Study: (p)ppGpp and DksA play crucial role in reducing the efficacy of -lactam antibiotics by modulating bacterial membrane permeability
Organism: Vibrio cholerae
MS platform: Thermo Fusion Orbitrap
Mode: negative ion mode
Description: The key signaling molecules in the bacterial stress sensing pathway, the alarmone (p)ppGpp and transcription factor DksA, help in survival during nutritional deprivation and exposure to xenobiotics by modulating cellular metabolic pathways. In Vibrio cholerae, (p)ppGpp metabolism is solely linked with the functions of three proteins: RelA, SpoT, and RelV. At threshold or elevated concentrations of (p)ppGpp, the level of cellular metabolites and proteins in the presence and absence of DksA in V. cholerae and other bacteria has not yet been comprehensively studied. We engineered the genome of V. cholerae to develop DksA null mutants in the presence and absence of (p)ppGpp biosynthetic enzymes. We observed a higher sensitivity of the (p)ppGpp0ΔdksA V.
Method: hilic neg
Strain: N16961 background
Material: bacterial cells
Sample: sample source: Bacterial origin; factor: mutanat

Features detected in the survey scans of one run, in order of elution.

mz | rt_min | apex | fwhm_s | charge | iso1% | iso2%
114.0195 | 18.50 | 1.7e4 | 418 | - | - | -
299.0026 | 18.50 | 6.6e3 | 355 | - | - | -
171.1026 | 18.53 | 3.9e4 | 41 | - | - | -
187.0098 | 18.53 | 6.1e3 | 331 | - | - | -
98.9667 | 18.56 | 4.6e4 | 16 | - | - | -
124.0402 | 18.62 | 1.3e4 | 551 | - | - | -
362.8201 | 18.62 | 8.2e3 | 127 | - | - | -
134.8945 | 18.65 | 3.0e4 | 27 | - | - | -
140.9860 | 18.65 | 1.1e4 | 153 | - | - | -
127.0011 | 18.68 | 4.0e4 | 49 | - | - | -
566.7877 | 18.68 | 6.6e3 | 173 | - | - | -
314.9803 | 18.71 | 1.1e4 | 402 | - | - | -
98.9667 | 18.77 | 5.0e4 | 12 | - | - | -
91.0035 | 18.77 | 1.2e4 | 498 | - | - | -
180.0877 | 18.77 | 6.3e3 | 241 | - | - | -
134.9444 | 18.80 | 6.9e3 | 11 | - | - | -
662.7672 | 18.80 | 4.9e3 | 55 | - | - | -
116.9723 | 18.82 | 5.1e4 | 49 | - | - | -
384.8672 | 18.82 | 1.7e4 | 526 | - | - | -
524.7716 | 18.85 | 5.2e3 | 144 | - | - | -
115.0399 | 18.88 | 4.6e4 | 51 | - | - | -
145.0869 | 18.88 | 1.2e4 | 721 | - | - | -
171.0661 | 18.88 | 7.0e3 | 37 | - | - | -
87.0198 | 18.88 | 6.8e3 | 111 | - | - | -
129.0556 | 18.91 | 4.1e4 | 83 | - | - | -
117.0555 | 18.91 | 1.1e4 | 404 | - | - | -
110.0246 | 18.91 | 7.3e3 | 125 | - | - | -
136.9414 | 18.91 | 4.8e3 | 53 | - | - | -
310.9345 | 18.94 | 2.5e4 | 577 | - | - | -
352.9451 | 18.94 | 9.5e3 | 272 | - | - | -
143.0712 | 18.97 | 3.9e4 | 30 | - | - | -
288.8875 | 19.00 | 1.0e4 | 232 | - | - | -
103.0399 | 19.00 | 8.4e3 | 118 | - | - | -
141.0555 | 19.00 | 7.4e3 | 202 | - | - | -
105.0192 | 19.03 | 3.1e4 | 95 | - | - | -
130.0872 | 19.03 | 1.8e4 | 247 | - | - | -
98.9667 | 19.06 | 5.2e4 | 23 | - | - | -
131.0712 | 19.06 | 1.2e4 | 575 | - | - | -
101.0242 | 19.09 | 5.7e4 | 137 | - | - | -
115.0399 | 19.09 | 4.7e4 | 16 | - | - | -
127.0147 | 19.09 | 8.2e3 | 398 | - | - | -
199.1340 | 19.12 | 1.2e4 | 83 | - | - | -
436.8706 | 19.12 | 6.1e3 | 76 | - | - | -
85.0293 | 19.15 | 5.6e3 | 85 | - | - | -
144.0665 | 19.15 | 5.5e3 | 88 | - | - | -
116.9723 | 19.17 | 4.6e4 | 12 | - | - | -
157.0869 | 19.17 | 4.0e4 | 111 | - | - | -
338.8935 | 19.17 | 7.4e3 | 81 | - | - | -
127.0011 | 19.20 | 3.5e4 | 18 | - | - | -
137.0355 | 19.20 | 1.4e4 | 675 | - | - | -
157.0516 | 19.23 | 5.2e3 | 46 | - | - | -
482.7608 | 19.23 | 4.8e3 | 18 | - | - | -
143.0712 | 19.29 | 3.6e4 | 60 | - | - | -
180.8399 | 19.29 | 9.0e3 | 14 | - | - | -
115.0399 | 19.32 | 4.1e4 | 51 | - | - | -
100.0038 | 19.32 | 9.4e3 | 81 | - | - | -
270.2077 | 19.32 | 7.2e3 | 21 | - | - | -
221.9706 | 19.32 | 4.9e3 | 27 | - | - | -
134.8945 | 19.35 | 3.3e4 | 37 | - | - | -
84.0089 | 19.35 | 2.1e4 | 39 | - | - | -
264.9610 | 19.35 | 1.5e4 | 418 | - | - | -
168.9805 | 19.35 | 1.0e4 | 104 | - | - | -
99.0198 | 19.35 | 5.9e3 | 55 | - | - | -
78.9187 | 19.35 | 5.8e3 | 192 | - | - | -
558.8924 | 19.35 | 4.9e3 | 155 | - | - | -
265.1481 | 19.38 | 5.8e4 | 11 | 1 | 16 | -
158.9117 | 19.38 | 3.0e4 | 72 | - | - | -
169.8771 | 19.38 | 2.2e4 | 287 | - | - | -
228.0045 | 19.38 | 1.2e4 | 144 | - | - | -
113.0355 | 19.38 | 9.7e3 | 32 | - | - | -
640.7198 | 19.38 | 5.3e3 | 35 | - | - | -
160.9113 | 19.41 | 2.9e4 | 76 | - | - | -
309.1745 | 19.41 | 1.4e4 | 9 | - | - | -
353.2006 | 19.41 | 1.0e4 | 7 | - | - | -
137.0242 | 19.41 | 8.4e3 | 396 | - | - | -
221.1503 | 19.41 | 6.7e3 | 21 | - | - | -
295.2280 | 19.41 | 6.7e3 | 11 | - | - | -
534.8481 | 19.41 | 5.8e3 | 129 | - | - | -
83.0249 | 19.44 | 4.5e4 | 109 | - | - | -
293.1795 | 19.44 | 3.1e4 | 7 | - | - | -
224.1657 | 19.44 | 2.4e4 | 108 | 1 | 22 | -
297.2437 | 19.44 | 2.2e4 | 12 | - | - | -
409.1459 | 19.44 | 1.6e4 | 9 | - | - | -
222.9681 | 19.44 | 1.4e4 | 259 | - | - | -
86.0246 | 19.44 | 1.1e4 | 34 | - | - | -
362.9379 | 19.44 | 1.0e4 | 32 | - | - | -
337.2058 | 19.44 | 8.7e3 | 9 | - | - | -
187.0975 | 19.44 | 7.0e3 | 157 | - | - | -
421.2267 | 19.44 | 6.4e3 | 9 | - | - | -
399.1170 | 19.44 | 5.9e3 | 7 | - | - | -
241.2174 | 19.47 | 3.8e4 | 11 | 1 | 16 | -
269.2124 | 19.47 | 2.2e4 | 753 | 1 | 26 | -
267.2332 | 19.47 | 1.8e4 | 9 | - | - | -
423.1617 | 19.47 | 1.5e4 | 9 | - | - | -
271.2281 | 19.47 | 1.3e4 | 9 | - | - | -
299.2594 | 19.47 | 9.9e3 | 11 | - | - | -
107.0249 | 19.47 | 9.3e3 | 32 | - | - | -
152.0464 | 19.47 | 6.1e3 | 34 | - | - | -
138.0307 | 19.47 | 5.1e3 | 71 | - | - | -
269.2488 | 19.50 | 4.9e4 | 9 | - | - | -
